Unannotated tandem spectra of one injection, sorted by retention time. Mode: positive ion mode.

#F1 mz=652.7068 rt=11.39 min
649.4244 100
649.9390 72
649.1788 69
591.3984 50
226.9554 41
359.2307 32
158.9679 29
487.3248 28

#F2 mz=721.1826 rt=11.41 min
489.3223 100
496.3360 89
431.2782 86
373.2439 84
402.2618 82
438.2908 75
460.3035 70
389.2526 69
679.4583 65
518.8484 64
467.3116 62
380.2504 60
447.2956 59
409.2718 58
703.4771 57
460.8067 56
438.7896 55

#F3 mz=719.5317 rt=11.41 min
447.2977 100
717.7419 92
496.3335 87
460.3036 82
438.2884 69
621.4174 68
703.4751 67
717.2382 67
679.4639 67
409.2686 64
117.0960 62
460.8051 62
489.3182 61
716.9882 58
716.8262 56
547.3634 55
717.4941 55
665.4530 54

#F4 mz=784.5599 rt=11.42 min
721.1590 100
735.8361 71
720.8303 61
735.4972 55
721.4996 55
736.1772 55
417.2697 50
781.5123 47
706.8207 40
226.9537 39
177.1155 38
117.0962 36
233.1795 36
447.2928 35
496.3285 35
99.0850 34
409.2720 31
460.3018 31

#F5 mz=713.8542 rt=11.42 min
711.4783 100
711.2234 79
710.9751 53
711.7247 33
431.2845 26
489.3268 26
460.3061 22
409.2708 21
687.8081 20
711.9841 19
687.4711 19
409.7737 14
433.2794 14
438.7883 13
389.2510 13
547.3687 13
712.1485 13
438.2908 13

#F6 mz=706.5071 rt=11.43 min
703.2266 100
703.4794 100
687.1390 60
703.7330 58
702.9778 57
686.8024 37
438.2911 36
409.2690 33
447.2948 32
687.4763 31
505.3383 29
467.3115 29
496.3330 27
679.4594 24
692.2192 22
525.3543 22
703.9790 20
621.4160 18

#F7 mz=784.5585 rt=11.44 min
706.1459 100
735.8376 98
720.8163 96
706.4805 88
721.5037 81
526.3524 75
439.2807 68
613.4114 63
410.2641 61
783.0391 58
497.3246 56
721.1537 55
736.5021 53
781.5439 52
226.9543 51
467.8211 47
99.0851 46
468.3125 46

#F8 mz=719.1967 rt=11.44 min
489.3226 100
717.4980 74
460.3065 68
438.2924 68
467.3133 64
447.2946 62
496.3308 56
438.7971 55
409.2707 54
563.3770 52
402.2652 52
117.0955 51
373.2402 51
700.2116 51
431.2828 50
716.8212 49
518.3474 49
665.4449 49

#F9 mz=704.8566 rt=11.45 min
703.2266 100
702.9794 66
701.8139 34
679.4604 28
702.1482 28
496.3365 27
438.2928 27
447.2967 25
467.3109 25
702.4839 23
409.2686 22
621.4183 18
686.8087 18
389.2538 17
467.8190 17
687.1367 16
380.2468 15
505.3407 15

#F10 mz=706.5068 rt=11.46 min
703.4784 100
703.2260 99
703.7256 69
702.9753 63
438.2903 58
447.2932 49
467.3127 47
679.4646 45
496.3321 40
621.4193 37
505.3396 36
409.2692 36
703.9742 36
380.2484 35
525.3552 33
409.7708 31
467.8111 30
438.7927 29

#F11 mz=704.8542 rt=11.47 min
703.2263 100
702.9749 55
438.2880 46
409.2683 36
467.3108 36
447.2943 31
389.2514 29
679.4645 29
496.3327 28
380.2500 28
505.3376 25
701.8121 24
563.3738 23
525.3593 22
621.4169 20
701.4783 20
438.7906 17
692.2196 17

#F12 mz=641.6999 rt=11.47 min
467.3119 100
639.4247 65
226.9530 63
638.1854 54
577.3706 53
431.2771 51

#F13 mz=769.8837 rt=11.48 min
721.1590 100
706.4882 81
706.1588 50
409.2684 48
721.4951 45
720.8193 39
226.9561 32
706.8237 32
475.3091 32
721.8270 25
496.8354 24
766.8772 24
504.3273 23
651.4280 21
751.2556 21
563.3680 20
475.8111 20
99.0873 20

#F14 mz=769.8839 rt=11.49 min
706.4875 100
721.1634 85
706.1574 82
706.8197 81
720.8253 69
750.5153 61
446.7940 57
755.1857 51
721.5075 51
750.7615 44
226.9543 39
475.3061 39
721.8373 37
447.2928 37
563.3648 37
533.3571 36
679.4649 32
409.2700 32

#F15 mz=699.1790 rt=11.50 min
496.3330 100
438.2906 97
467.3109 88
409.2674 77
380.2468 65
447.2930 63
467.8141 61
438.7916 48
525.3548 47
496.8338 46
554.3752 44
525.8516 44
409.7686 42
389.2551 41
696.7148 37
117.0949 36
680.9637 35
371.2439 34

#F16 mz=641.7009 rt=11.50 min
638.4178 100
176.0701 81
424.2798 58
639.3806 51

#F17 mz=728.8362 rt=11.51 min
706.4877 100
706.1533 76
706.8214 59
707.1562 33
707.4882 15
726.4901 5
725.4952 4
707.8218 4
706.3950 3
726.1560 3
725.1602 3
711.2380 3
725.2476 3
710.9691 3
706.7110 2

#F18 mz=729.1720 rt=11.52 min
706.4859 100
706.1536 82
706.8202 73
707.1553 33
707.4893 14
707.8267 5
725.4953 4
711.2284 3
710.9731 3
706.7362 3
725.8359 2

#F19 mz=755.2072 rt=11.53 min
706.4879 100
706.8245 62
706.1528 53
753.5199 41
707.1508 40
751.5099 26
707.4991 25
739.5092 21
739.7447 20
735.5014 20
735.8391 19
424.2753 16
467.3091 16
737.5143 16
711.4801 15
751.2640 15
395.2493 14
453.2961 14

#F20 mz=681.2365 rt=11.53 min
678.2087 100
678.4561 91
678.7031 49
677.9536 43
678.9550 37
677.7129 34
679.4580 29
677.4623 20
663.4404 16
663.9529 12
663.6892 12
678.8631 10
525.3546 9
496.3362 9
380.2500 8
438.2880 7
679.2238 7
226.9517 7

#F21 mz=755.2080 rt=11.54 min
706.4894 100
706.1497 72
706.8220 54
707.1517 31
447.2993 16
739.7631 16
482.3146 16
438.2863 15
424.2683 15
117.0918 15
409.2733 15
438.7956 14
525.3578 13
707.4833 13
751.8387 13
679.4641 12
453.2954 12
172.1126 12

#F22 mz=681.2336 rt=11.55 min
678.2062 100
678.4562 61
677.9562 51
678.7096 28
678.9561 21
679.4578 17
679.2115 12
677.7119 9
663.6976 7
663.9531 6
226.9509 6
663.4388 5
496.3258 5
554.3779 5
583.3963 5
642.4311 4
664.4623 4
677.2139 4

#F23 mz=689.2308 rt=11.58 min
686.8033 100
687.1412 100
687.4740 61
670.4612 16
685.9708 16
670.2197 15
226.9550 11
686.4507 10
686.2092 9
505.3431 9
381.7437 8
438.2800 8
389.2533 8
685.7111 8
548.3616 8
685.4858 8
555.3602 7
81.0355 7

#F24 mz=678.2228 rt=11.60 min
675.1961 100
674.9452 79
674.7015 77
410.7615 46
496.3345 46
417.2654 42
675.4540 41
663.9507 37
620.9113 36
397.2659 35

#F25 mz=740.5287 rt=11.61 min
721.1594 100
720.8221 69
721.4902 50
737.4908 35
739.0184 29
721.8273 25
736.9775 24
132.1068 23
447.2956 22
738.5008 19
722.2381 18
737.2474 18
738.7675 17
722.4998 16
724.4930 16
679.4667 14
373.7475 14
505.3397 13

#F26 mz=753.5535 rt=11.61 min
706.4883 100
706.1505 76
751.2483 48
750.7613 46
707.1496 43
751.0046 43
750.5054 41
706.8195 39
751.5030 39
395.2554 36
467.3194 35
482.3123 29
453.2964 26
496.3348 26
540.3597 25
447.2945 23
424.2792 23
389.2523 22

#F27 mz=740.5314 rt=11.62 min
720.8284 100
721.1603 68
737.4986 60
736.9932 52
438.2862 42
737.2394 40
721.4907 39
738.5066 38
489.3181 37
132.1042 32
738.7635 32
736.7380 29
431.2832 29
431.7845 29
505.3390 27
467.3143 27
525.3571 27
409.2679 25

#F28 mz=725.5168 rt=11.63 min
706.4875 100
706.1534 75
706.8199 57
721.8300 24
707.1575 23
722.4866 13
722.1626 12
707.4908 7
722.7342 5
711.2243 4
721.4958 4
721.9685 3
722.9736 3
447.2906 3
689.2096 3
711.7288 3
723.4866 3
706.3879 3

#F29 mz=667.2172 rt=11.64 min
663.9448 100
664.4363 84
663.7001 75
158.9685 71
226.9532 66
664.1939 46
540.3526 42
176.0707 34
665.4482 32
562.3716 30
117.0966 29
630.6757 29
664.6909 28
664.9741 27
518.3576 26
409.2723 25
438.7993 25
467.3057 25

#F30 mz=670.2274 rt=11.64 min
667.1985 100
667.4474 79
666.9467 59
667.7000 51
667.9482 25
666.7146 11
668.2033 11
667.7980 6
226.9547 5
668.4581 5
668.1171 5
666.4612 4
158.9639 4
656.1924 3
667.1158 3
620.9144 3
652.4299 3
216.9264 3

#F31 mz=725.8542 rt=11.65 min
706.4872 100
706.1538 92
706.8215 58
707.1529 17
722.4904 9
724.2507 7
722.7341 7
707.4867 7
722.1617 7
226.9579 5
722.2385 5
723.9944 5
710.9651 4
711.2209 4
99.0864 4
679.4692 4
331.2217 4
707.8158 4

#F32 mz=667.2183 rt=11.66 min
663.9446 100
226.9546 73
663.6940 66
664.1801 58
664.4462 56
562.3741 45
664.1082 39
388.2380 38
663.4322 37
417.2662 34
90.9814 34
583.4001 33
621.4128 33
570.3781 31

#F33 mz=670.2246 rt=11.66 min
667.1984 100
667.4475 86
666.9473 52
667.6983 48
667.9481 18
668.1965 10
666.7055 8
666.4562 7
226.9536 5
667.7892 4
668.4539 4
668.1152 3
667.3435 3
656.4458 3
409.2627 2
158.9723 2

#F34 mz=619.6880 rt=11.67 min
617.4305 100
226.9540 47
617.3641 42

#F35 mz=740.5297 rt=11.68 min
737.4971 100
736.7390 96
736.9907 72
738.4977 56
496.3294 56
431.2783 48
723.4945 47
737.2409 45
438.2859 40
467.3128 40
402.2610 37
563.3766 36
621.4179 34
489.3212 32
447.2954 32
518.3369 31
547.3660 31
525.3582 30

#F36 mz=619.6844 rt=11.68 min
617.4246 100
540.0131 31
447.3016 29

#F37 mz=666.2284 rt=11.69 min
663.4354 100
226.9538 50
663.1852 37
562.3766 31
663.9473 29
158.9695 29
663.6957 26
664.1848 21
555.3674 20
321.1958 20
445.2814 20
664.4227 19
417.2686 19
409.2695 18

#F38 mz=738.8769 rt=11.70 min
736.7417 100
736.4957 84
736.9912 75
737.2448 51
735.4958 36
735.7468 32
460.3015 21
735.9919 20
496.3259 20
725.7326 20
489.3223 19
467.3066 17
402.2544 17
496.8346 16
447.2967 15
518.3480 14
554.3759 14
389.2487 14

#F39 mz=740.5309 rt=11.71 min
736.9889 100
737.4918 64
438.2905 60
737.2432 59
736.7405 52
431.2803 51
547.3630 43
489.3248 40
402.2554 36
467.3064 36
723.4902 34
518.3465 32
738.5167 32
460.3028 31
380.2495 30
447.2913 30
496.3336 29
375.2371 28

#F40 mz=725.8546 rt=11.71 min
706.4847 100
706.1506 65
706.8239 57
707.1565 38
467.3100 27
496.3336 27
409.2735 20
724.2495 20
438.7910 20
554.3721 19
525.3514 18
447.2963 18
563.3778 17
679.4658 17
707.4835 17
505.3357 16
467.8123 16
389.2456 15

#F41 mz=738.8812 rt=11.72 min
736.7414 100
736.4930 75
736.9904 72
737.2450 54
431.2805 23
489.3201 23
735.4908 23
467.3092 20
460.3029 19
438.2913 18
518.3467 16
380.2509 15
117.0959 14
402.2623 14
735.9977 14
679.4617 12
735.8434 12
576.3878 11

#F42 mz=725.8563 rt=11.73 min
706.4850 100
706.1519 89
706.8223 63
525.3522 55
447.2947 52
467.3117 47
496.3327 47
438.2915 45
505.3296 42
438.7920 41
409.2658 39
554.3781 34
117.0928 27
621.4221 27
554.8773 27
496.8317 25
409.7722 24
707.1537 24

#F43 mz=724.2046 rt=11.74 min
721.4954 100
721.1628 69
409.2707 59
706.4902 52
720.8264 51
706.1492 47
438.2889 45
496.3333 41
467.3080 40
389.2525 40
447.2947 38
409.7679 37
525.3544 36
679.4623 33
467.8133 32
380.2487 32
721.8286 31
505.3370 31

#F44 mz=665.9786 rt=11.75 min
663.4453 100
663.6903 81
583.8969 45
158.9672 44
226.9533 43
664.4008 38
446.2894 36
663.1136 36
403.2445 31
620.4284 30
157.1235 30
662.9271 28
663.2005 28
504.3284 25
441.2707 25
402.2625 24
643.9779 24

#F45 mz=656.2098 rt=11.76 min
226.9568 100
496.3334 83
653.4415 82
540.3589 78
569.3782 78
505.3409 75
446.2812 70
654.4581 68
389.2451 67
409.7625 64

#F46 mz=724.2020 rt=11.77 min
467.3100 100
621.4226 91
447.2899 83
380.2479 82
438.2877 81
409.2728 80
721.1564 80
389.2520 74
720.8300 60
496.3279 59
721.4885 59
563.3754 51
505.3358 48
351.2269 48
554.3745 46
157.1052 45
706.4855 43
467.8079 43

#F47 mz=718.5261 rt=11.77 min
438.2901 100
714.9761 99
467.3120 89
715.2305 86
496.3345 74
409.2694 64
467.8089 53
380.2466 52
715.4849 51
438.7930 49
389.2544 46
525.3559 42
525.8545 42
554.3740 41
447.2935 37
714.7206 37
496.8350 33
409.7655 28

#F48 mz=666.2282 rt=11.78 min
663.4301 100
226.9545 84
158.9660 67
663.1977 64
664.4490 62
663.1254 54
663.9549 53
554.8800 49
446.2901 46
612.4153 45
380.7438 35
460.2924 32
663.6889 32
662.9543 31

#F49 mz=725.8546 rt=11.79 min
438.2904 100
467.3064 87
447.2933 68
409.2692 62
525.3498 61
380.2479 61
496.8351 60
505.3356 58
496.3351 58
389.2531 51
679.4589 44
175.1361 44
706.4850 37
467.8153 36
563.3734 36
621.4199 36
554.3765 35
641.4362 32

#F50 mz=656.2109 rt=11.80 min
226.9569 100
653.1811 60
424.2711 57
467.3061 47
446.2922 44
216.9263 43
496.3383 42
652.4797 38
526.3489 35

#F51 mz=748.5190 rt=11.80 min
725.8342 100
725.4982 94
726.1661 57
726.5007 29
726.8369 13
727.1678 8
745.4992 3
728.7458 3
728.4910 3
729.5019 2
728.9960 2

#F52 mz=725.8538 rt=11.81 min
438.2901 100
467.3087 81
525.3535 79
447.2946 74
409.2664 70
496.3343 67
621.4189 60
380.2477 57
496.8333 50
438.7892 48
389.2534 47
679.4611 46
525.8485 43
563.3745 40
467.8100 40
505.3389 39
409.7682 39
554.3734 37

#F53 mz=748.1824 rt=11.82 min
725.8333 100
726.1663 78
725.4994 72
726.5029 35
726.8402 16
727.1727 4
728.4879 3
744.4973 3
745.8297 3
728.9876 3
746.5020 2
745.5081 2

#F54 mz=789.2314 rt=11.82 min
740.5054 100
725.4983 75
740.8406 54
740.1694 46
726.1600 42
725.8276 34
467.3113 32
388.2526 31
158.9712 26
787.2941 25
504.3316 24
737.5179 24
741.1863 21
726.4985 21
533.8431 21
786.0354 20
591.8926 20
447.2918 19

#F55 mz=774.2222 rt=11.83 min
725.8331 100
725.5044 99
726.1600 47
726.4941 34
511.3502 22
772.5154 19
409.2636 15
728.9871 15
726.8198 13
725.7708 12
703.9573 11
755.1791 11
770.8657 10
772.0190 10

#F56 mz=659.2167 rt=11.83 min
656.1893 100
656.4402 71
655.9369 46
656.6914 36
656.9395 16
657.1865 5
657.4460 4
656.3333 3
226.9541 2
656.2861 2
90.9803 2
656.8667 2

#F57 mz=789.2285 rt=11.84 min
725.8346 100
725.4965 86
726.1638 63
740.1687 52
787.2733 37
226.9533 36
740.5167 35
533.3448 29
774.1989 29
467.3121 25
417.2676 23
438.2873 23
621.4237 23
726.4857 22
504.3268 22
547.3617 22
771.9952 21

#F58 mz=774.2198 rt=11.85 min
725.8340 100
725.4962 65
726.5026 47
726.1743 41
772.2744 19
772.5217 16
409.2667 15
725.9838 13
771.8903 12
389.2495 12
727.1685 11
754.8458 11
693.0060 11
511.3332 11
453.2951 10
496.3343 10

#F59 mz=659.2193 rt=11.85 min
656.1887 100
656.4393 73
655.9387 60
656.6923 47
656.9394 23
657.1929 7
657.4463 5
645.4319 3
655.8633 3
226.9542 2
656.0659 2
656.3268 2

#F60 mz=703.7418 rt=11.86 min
158.9691 100
226.9576 80
667.1996 77
700.9677 72
666.9448 71
700.2197 71
670.4485 69
688.9617 65
535.3405 63
701.4839 62
667.4432 59

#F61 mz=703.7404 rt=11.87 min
689.2071 100
700.7156 89
700.4726 87
226.9508 86
541.3425 69
700.1434 69
554.3748 68
489.3271 68
700.2185 67

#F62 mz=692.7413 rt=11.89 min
689.2120 100
689.4608 91
690.2126 48
678.4642 46
656.1934 38
158.9688 37
216.9232 33
511.3351 31
226.9552 29
677.9501 28
690.4839 28

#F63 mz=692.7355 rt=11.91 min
689.4620 100
689.2226 75
226.9523 54
655.9330 42
678.4447 40
677.9472 34
659.2081 33
158.9700 26

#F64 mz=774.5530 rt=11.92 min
725.8331 100
725.4988 75
726.1684 74
226.9559 34
772.5228 30
186.1277 25
554.3759 24
773.0161 23
540.3621 21
117.0937 20
453.2961 20
482.3142 20
726.4980 20
419.2612 18
389.2589 17
496.3235 16
726.8234 16
402.7643 15

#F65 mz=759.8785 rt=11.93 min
740.1697 100
740.5103 79
740.8430 65
226.9560 45
467.3120 45
741.1929 36
438.2845 31
496.3169 28
216.9241 25
313.2024 24
467.8102 23

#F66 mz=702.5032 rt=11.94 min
226.9534 100
681.9540 80
682.2194 59
163.0016 55
682.4519 54
700.9616 54
699.9799 49

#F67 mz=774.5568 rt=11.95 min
725.8295 100
725.5014 80
726.1605 56
226.9552 44
772.5303 31
773.0139 29
726.5020 26
453.2971 25
496.3308 25
371.2379 24
525.3435 24
709.4695 24
99.0830 21
767.5238 21
754.7601 20
157.1249 20
186.1277 20
424.2687 19

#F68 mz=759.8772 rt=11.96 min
740.5065 100
740.8420 53
740.1782 48
489.3255 41
431.2831 39
438.2982 35
132.1040 25
714.9724 24
175.1383 24
496.3342 24
621.4069 22
743.5125 22
118.0902 21
703.7084 20
737.4901 20
714.4663 20
87.0478 19
158.9664 19

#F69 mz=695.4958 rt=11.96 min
692.7139 100
692.9656 89
692.4610 70
693.2162 49
693.4625 30
693.7152 8
681.7112 7
693.9650 5
681.4503 5
681.9579 4
692.2151 4
692.1430 3
692.5676 2
692.8587 2
693.1201 2

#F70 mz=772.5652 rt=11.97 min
725.4965 100
725.8306 83
226.9573 70
726.1622 60
769.5185 38
438.2820 27
453.2961 26
754.0160 26
754.2665 26
754.5098 25
518.3312 25
726.5059 25
768.4991 24
554.3578 23

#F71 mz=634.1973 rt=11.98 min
226.9527 100
158.9643 40
170.0333 39
632.4520 37
90.9812 32
176.0726 25
162.9996 21

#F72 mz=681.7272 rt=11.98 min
678.4465 100
679.4514 80
678.6994 75
678.2144 60
666.2106 56
667.4202 30
170.0328 29
666.4654 29
216.9249 28
666.7044 28
679.3974 28
374.2507 28
678.5254 26

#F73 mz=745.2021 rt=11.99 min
725.8347 100
725.4990 93
726.1690 58
726.5007 25
743.0063 17
743.5087 14
741.5067 9
726.8436 8
742.7496 8
728.4944 8
743.2572 7
496.3270 6
554.3701 5
741.8366 5
216.9221 5
438.2880 4
728.7274 4
703.9769 4

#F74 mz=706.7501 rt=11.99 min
703.7204 100
703.9721 89
703.4667 56
704.2214 55
704.4715 29
692.7166 17
692.4640 13
692.9689 12
703.2300 11
693.2164 9
704.7231 8
705.2299 6
704.9525 5
691.7392 5
703.6268 5
226.9521 4
704.0831 4
403.2492 3

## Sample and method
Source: Mus musculus
Instrument: impact
Preparation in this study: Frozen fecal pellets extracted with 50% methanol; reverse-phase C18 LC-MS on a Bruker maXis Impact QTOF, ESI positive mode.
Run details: infection phase: post; treatment: Trypanosoma cruzi infection (CL+Luc); latitude and longitude as deposited: 32.84 N, 117.26 W; extract: 50% methanol; method: LC-MS C18 positive ESI, maXis Impact; material: feces; health: Chagas disease (infected); time: day 3 post-infection
Accession: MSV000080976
